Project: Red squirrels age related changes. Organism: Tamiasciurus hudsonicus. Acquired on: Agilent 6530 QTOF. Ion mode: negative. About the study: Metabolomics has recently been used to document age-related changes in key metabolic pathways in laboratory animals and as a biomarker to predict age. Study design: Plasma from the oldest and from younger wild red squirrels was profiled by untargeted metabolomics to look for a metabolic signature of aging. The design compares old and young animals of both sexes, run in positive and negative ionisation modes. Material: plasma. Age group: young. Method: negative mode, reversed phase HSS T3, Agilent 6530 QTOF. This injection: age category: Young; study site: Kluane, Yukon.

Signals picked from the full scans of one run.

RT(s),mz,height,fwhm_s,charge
1274,269.212,9.2e3,6,1
1276,452.281,2.1e4,4,1
1276,488.257,1.5e4,4,1
1278,315.254,4.9e4,4,1
1278,285.207,2.1e4,3,1
1284,265.148,2.9e4,21,1
1287,271.228,2.7e4,5,1
1293,315.197,1.6e4,4,1
1294,753.408,2.5e4,7,1
1294,376.201,2.5e4,7,2
1296,295.228,1.2e5,4,1
1296,363.216,9.4e3,4,1
1296,293.212,1.0e4,4,1
1299,512.300,4.7e4,3,1
1299,502.271,8.0e3,3,1
1302,271.227,9.1e3,4,-
1303,311.223,8.0e4,3,1
1303,562.315,3.4e4,3,1
1303,333.204,9.6e3,3,-
1304,538.316,7.5e3,6,-
1305,474.263,8.2e3,4,1
1308,520.386,7.8e3,4,1
1309,391.286,9.2e3,5,1
1309,365.231,1.3e4,7,1
1310,378.243,5.2e4,4,1
1310,319.228,4.5e4,3,1
1310,355.203,8.6e3,4,1
1310,199.170,2.0e5,3,1
1310,130.944,4.3e4,27,-
1310,297.153,2.0e4,19,1
1310,116.928,1.8e4,42,-
1310,421.330,1.6e4,4,1
1310,337.238,1.1e4,3,1
1310,335.145,1.1e4,4,1
1310,399.348,8.7e3,3,1
1310,257.129,8.4e3,4,1
1310,320.068,8.3e3,4,1
1311,267.158,3.6e4,4,1
1311,482.277,2.7e4,3,-
1311,318.070,2.2e4,4,-
1311,299.097,1.9e4,4,1
1311,245.176,1.7e4,3,1
1311,483.287,1.3e4,4,1
1311,716.487,9.9e3,3,1
1312,361.206,3.9e4,3,1
1312,120.996,2.5e4,3,1
1312,429.194,8.4e3,3,1
1312,562.317,2.3e5,3,1
1312,552.287,3.5e4,3,1
1312,630.303,1.4e4,4,1
1312,526.315,1.1e4,3,1
1312,878.522,8.4e3,3,1
1312,397.178,8.1e3,3,1
1313,814.560,9.6e3,3,1
1313,297.244,1.7e5,6,1
1314,894.518,2.8e4,3,1
1314,474.263,1.9e4,3,1
1314,333.220,1.4e4,10,1
1315,755.411,6.8e5,3,1
1315,377.202,6.7e5,4,1
1315,136.992,4.7e5,4,1
1315,413.178,1.4e5,3,1
1315,477.127,1.2e5,3,1
1315,777.392,9.4e4,3,1
1315,538.044,3.6e4,3,1
1315,496.101,3.2e4,3,1
1315,870.518,3.1e4,4,1
1315,197.807,1.5e4,2,-
1315,73.030,1.4e4,4,1
1315,542.038,1.3e4,2,-
1315,195.811,1.1e4,2,-
1316,445.188,3.9e4,6,1
1316,435.159,2.0e4,6,1
1317,538.316,3.3e4,8,1
1317,349.239,2.3e4,4,1
1320,632.319,2.9e4,4,1
1320,249.150,1.4e4,4,1
1320,622.290,7.6e3,3,1
1321,564.333,5.6e5,3,1
1321,554.303,6.8e4,4,1
1322,317.212,1.3e4,3,1
1322,391.288,1.1e4,9,-
1322,588.332,1.9e5,3,1
1322,476.279,1.0e5,3,1
1322,526.316,8.4e4,3,1
1322,578.302,3.0e4,3,1
1322,377.271,1.7e4,10,-
1322,144.923,1.4e4,11,1
1322,516.287,1.3e4,3,1
1322,383.229,1.1e4,3,1
1322,656.317,1.0e4,4,1
1323,100.934,3.7e4,11,1
1323,612.330,1.9e4,3,1
1323,617.405,1.3e4,3,1
1323,380.258,1.2e4,4,-
1324,500.279,7.7e4,4,1
1324,524.279,1.9e4,3,1
1326,313.238,3.5e4,3,1
1327,554.303,8.1e4,4,1
1327,632.319,2.5e4,3,1
1327,227.202,8.5e3,3,1
1328,564.333,8.9e5,4,1
1328,504.310,1.1e4,5,1
1328,650.277,7.6e3,5,1
1328,367.247,2.8e4,6,1
1328,953.696,1.0e4,3,1
1328,701.448,9.0e3,2,1
1329,299.260,5.7e5,4,1
1329,818.594,8.5e4,3,1
1329,621.508,2.0e4,3,1
1329,955.710,2.0e4,3,1
1329,588.333,2.6e5,4,1
1329,842.593,2.6e4,3,1
1329,578.304,2.0e4,5,1
1329,335.235,1.6e4,7,1
1330,476.280,3.7e5,3,1
1330,612.331,2.1e4,4,1
1330,500.279,2.0e5,3,1
1330,524.279,3.5e4,3,1
1330,995.612,3.0e4,3,1
1331,971.610,1.6e4,3,1
1331,794.591,2.7e4,3,1
1332,540.332,4.4e5,3,1
1332,530.303,4.5e4,4,1
1332,608.318,1.5e4,4,-
1332,452.279,1.8e4,3,1
1333,552.333,1.7e4,5,1
1333,349.238,1.2e4,3,1
1334,213.186,8.5e3,3,1
1335,590.347,3.7e4,4,1
1335,130.944,3.8e4,6,-
1335,100.934,2.7e4,6,1
1336,321.174,7.2e4,7,1
1336,363.255,5.9e4,3,1
1336,116.928,1.3e4,8,-
1336,144.923,9.2e3,6,1
1336,665.393,9.0e3,3,1
1337,297.244,1.1e5,4,1
1337,530.303,8.3e4,6,1
1337,608.319,2.5e4,3,1
1337,365.235,1.5e4,3,1
1337,792.576,1.3e4,3,1
1337,626.278,8.8e3,6,-
1338,540.332,1.2e6,5,1
1338,480.310,1.6e4,6,1
1339,526.295,1.1e4,3,1
1339,400.213,2.0e4,4,1
1340,452.279,1.4e5,3,1
1340,299.203,4.9e4,4,1
1340,794.537,2.7e4,3,1
1340,947.612,1.4e4,3,1
1340,645.492,8.3e3,4,1
1340,566.347,6.9e4,4,-
1340,367.191,1.6e4,3,1
1340,631.478,1.0e4,3,1
1340,275.201,1.0e4,4,1
1341,478.294,3.2e4,3,1
1342,590.348,1.6e5,3,1
1342,580.319,1.9e4,4,1
1342,502.294,1.8e4,4,1
1342,658.335,8.6e3,4,1
1342,325.274,7.9e3,4,1
1342,251.201,1.2e4,3,1
1343,614.347,7.1e4,3,1
1343,604.318,1.0e4,3,1
1344,305.180,1.6e5,7,1
1344,526.294,3.0e4,3,1
1344,239.201,1.9e4,3,1
1344,551.359,8.9e4,3,1
1344,373.167,1.0e4,8,1
1345,473.364,5.0e4,3,1
1345,811.539,1.0e4,3,1
1345,826.529,1.4e4,6,1
1346,566.348,8.7e5,4,1
1346,556.319,6.9e4,6,1
1346,826.526,1.5e4,5,-
1346,506.327,1.0e4,5,1
1347,478.295,2.2e5,3,1
1347,400.214,8.3e3,3,1
1347,634.335,2.7e4,6,1
1347,425.327,1.0e4,4,1
1347,546.284,7.6e3,3,1
1348,593.369,8.6e3,3,1
1348,535.365,2.3e4,3,1
1349,271.228,2.7e4,3,1
1349,525.336,8.3e3,3,-
1349,885.550,1.1e4,21,1
1349,861.550,9.1e3,21,-
1350,524.336,9.6e3,3,-
1350,227.202,5.7e4,3,1
1350,295.189,1.7e4,3,1
1350,616.362,1.7e4,3,1
1351,436.284,9.5e3,3,-
1351,554.349,3.0e5,3,1
1351,544.318,3.9e4,4,1
1351,399.276,3.1e4,3,1
1352,389.247,3.4e4,3,1
1352,622.335,1.8e4,3,1
1352,466.296,1.6e4,3,-
1352,341.270,1.4e4,3,1
